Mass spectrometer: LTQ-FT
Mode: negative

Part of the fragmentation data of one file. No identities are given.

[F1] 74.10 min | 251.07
mz,intensity
96.89,9
107.11,7
109.94,11
110.68,14
139.08,7
160.91,10
162.99,36
176.98,9
179.15,24
180.13,9
181.21,45
185.14,11
189.01,18
189.92,19
191.10,20
193.02,7
205.13,10
206.43,15
207.10,134
208.05,56
209.16,80
215.18,10
221.15,10
222.25,34
223.15,102
233.11,62
235.82,23
251.08,999

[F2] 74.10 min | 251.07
mz,intensity
112.96,7
130.05,18
145.88,13
148.89,8
153.03,7
161.05,6
162.03,6
165.84,8
169.05,6
174.98,7
177.98,8
179.05,15
181.20,6
183.08,10
192.88,16
195.15,12
195.93,7
206.18,14
207.10,116
208.05,121
209.18,52
210.23,17
222.44,56
223.20,91
224.23,25
233.26,31
235.10,6
251.07,999

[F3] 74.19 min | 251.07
mz,intensity
111.03,8
139.16,24
149.10,29
150.14,7
162.01,28
165.02,6
167.14,17
174.98,8
179.00,11
180.11,13
181.06,10
190.10,23
191.08,6
192.18,29
193.21,16
206.15,48
207.19,126
208.09,135
209.05,53
211.26,5
220.92,6
221.98,51
223.12,182
223.92,34
233.14,40
234.01,61
235.05,6
251.08,999

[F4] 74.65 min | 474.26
mz,intensity
214.01,14
277.29,999
278.28,170

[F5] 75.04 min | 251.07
mz,intensity
137.22,29
139.13,17
149.18,34
150.23,29
152.30,22
153.02,85
162.08,165
165.19,13
176.16,22
178.04,22
179.05,40
180.07,20
181.53,16
190.04,49
190.76,37
192.24,23
207.00,108
208.18,287
209.18,59
221.01,26
222.20,44
223.18,129
224.08,27
225.09,15
233.12,145
234.13,109
249.12,16
251.07,999

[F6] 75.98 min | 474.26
mz,intensity
196.02,25
214.08,18
277.24,999
278.28,153

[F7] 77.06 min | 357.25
mz,intensity
199.15,14
227.26,11
241.16,23
243.12,22
255.32,13
257.09,10
263.39,21
269.23,29
271.41,16
273.13,12
283.56,31
285.23,38
297.26,17
299.31,30
301.13,13
311.20,34
313.36,21
315.36,18
321.41,12
323.34,52
327.11,26
339.25,999
340.49,24
341.33,114

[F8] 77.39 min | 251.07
mz,intensity
97.03,22
129.14,35
136.88,64
139.14,49
151.13,43
162.93,21
164.94,26
175.14,30
176.67,51
178.94,55
189.07,59
189.74,22
191.01,76
193.16,36
194.16,55
195.23,36
202.93,33
205.07,51
207.09,269
208.25,48
209.30,81
215.12,30
221.08,69
222.06,97
223.29,365
233.08,291
236.38,19
251.08,999

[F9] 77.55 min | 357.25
mz,intensity
185.18,11
199.20,17
215.13,12
227.19,45
229.20,11
252.98,17
257.23,23
263.25,22
267.48,11
271.45,11
273.56,16
283.24,41
285.33,44
293.18,11
295.16,12
297.27,35
299.30,29
301.19,25
311.25,14
313.22,30
321.42,34
323.26,90
325.39,38
327.33,14
329.28,16
339.26,999
340.14,15
341.37,175

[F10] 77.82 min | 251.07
mz,intensity
88.92,27
110.81,30
126.82,26
133.33,35
153.17,28
161.23,26
162.93,49
164.76,33
170.21,33
190.33,40
191.12,25
192.12,28
194.16,118
195.08,45
203.05,63
205.11,93
206.04,28
207.36,370
208.09,64
209.23,143
220.56,54
221.24,47
222.41,56
223.10,90
232.11,45
233.15,483
235.16,44
251.07,999

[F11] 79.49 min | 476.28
mz,intensity
214.08,12
279.22,999

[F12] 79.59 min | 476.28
mz,intensity
214.09,18
279.29,999
280.26,221

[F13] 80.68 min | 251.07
mz,intensity
108.84,104
120.87,56
126.10,125
133.94,65
139.23,108
141.14,41
147.22,117
149.05,52
151.13,107
161.08,365
162.87,158
165.19,120
178.97,151
181.25,55
183.02,339
189.02,78
195.18,239
203.18,90
205.19,355
206.63,72
207.49,231
209.06,358
221.15,325
223.16,199
230.95,74
233.04,915
235.22,50
251.07,999

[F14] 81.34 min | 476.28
mz,intensity
196.01,20
214.15,13
279.24,999

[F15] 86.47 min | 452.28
mz,intensity
196.12,29
213.99,12
255.27,999

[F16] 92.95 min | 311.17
mz,intensity
128.97,16
131.12,18
133.08,16
153.19,22
165.04,14
167.26,13
169.97,39
183.01,999
184.06,112
197.07,51
197.79,59
211.18,17
213.18,17
217.26,13
227.03,29
239.32,60
239.98,13
243.05,61
247.21,130
249.30,195
253.21,26
265.16,32
267.21,171
275.54,22
280.24,14
283.30,22
293.24,390
311.24,250
